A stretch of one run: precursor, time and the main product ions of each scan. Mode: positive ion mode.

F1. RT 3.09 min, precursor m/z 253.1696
253.1707 (rel. 100.0)  235.1806 (rel. 1.5)  235.1449 (rel. 1.7)  209.1289 (rel. 1.4)  207.1496 (rel. 2.9)  193.1334 (rel. 1.8)  115.0757 (rel. 1.8)  111.0807 (rel. 1.5)  72.0812 (rel. 1.4)  70.0657 (rel. 2.0)

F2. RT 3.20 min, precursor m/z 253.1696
253.1706 (rel. 100.0)  235.1818 (rel. 1.2)  235.1453 (rel. 1.5)  210.9659 (rel. 1.3)  204.1027 (rel. 1.7)  195.1009 (rel. 2.6)  164.8139 (rel. 1.1)  115.0756 (rel. 2.1)  107.0039 (rel. 1.1)  70.0656 (rel. 1.5)

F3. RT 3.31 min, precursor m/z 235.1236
235.1238 (rel. 100.0)  218.1191 (rel. 5.1)  217.1350 (rel. 5.5)  207.1513 (rel. 4.2)  190.1236 (rel. 5.5)  189.1036 (rel. 4.6)  176.1079 (rel. 3.9)  149.1082 (rel. 4.3)  97.0650 (rel. 3.4)  84.0813 (rel. 3.7)

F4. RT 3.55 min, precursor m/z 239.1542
224.1425 (rel. 52.4)  224.1075 (rel. 52.4)  182.1543 (rel. 43.9)  123.0808 (rel. 80.9)  121.1017 (rel. 66.8)  113.0600 (rel. 100.0)  109.0651 (rel. 44.1)  86.0966 (rel. 91.7)  84.0809 (rel. 57.2)  70.0656 (rel. 39.8)

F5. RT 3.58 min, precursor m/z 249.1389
234.1499 (rel. 83.8)  207.1510 (rel. 52.9)  206.1539 (rel. 100.0)  205.1346 (rel. 99.3)  192.1382 (rel. 58.6)  152.0710 (rel. 55.2)  150.0917 (rel. 76.6)  123.0807 (rel. 58.5)  122.0968 (rel. 57.4)  70.0654 (rel. 56.0)

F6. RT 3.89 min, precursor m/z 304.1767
169.0864 (rel. 72.7)  167.1071 (rel. 57.0)  123.0806 (rel. 67.7)  121.1014 (rel. 55.3)  113.0597 (rel. 80.6)  111.0804 (rel. 65.2)  109.0649 (rel. 63.8)  99.0443 (rel. 95.1)  97.0651 (rel. 100.0)  81.0699 (rel. 54.2)

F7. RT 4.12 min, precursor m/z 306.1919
287.3443 (rel. 33.8)  184.1119 (rel. 69.2)  169.0866 (rel. 47.7)  165.0910 (rel. 33.5)  113.0599 (rel. 100.0)  111.0806 (rel. 42.3)  107.9667 (rel. 40.5)  101.0600 (rel. 36.4)  97.0651 (rel. 76.1)  70.0656 (rel. 34.7)

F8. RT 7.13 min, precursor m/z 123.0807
123.0808 (rel. 100.0)  81.0702 (rel. 1.7)

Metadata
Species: Homo sapiens
Acquired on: Q Exactive
Run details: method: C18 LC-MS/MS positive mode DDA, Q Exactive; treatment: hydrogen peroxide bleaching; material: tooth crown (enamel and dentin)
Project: phase 3 300 human teeth samples
MassIVE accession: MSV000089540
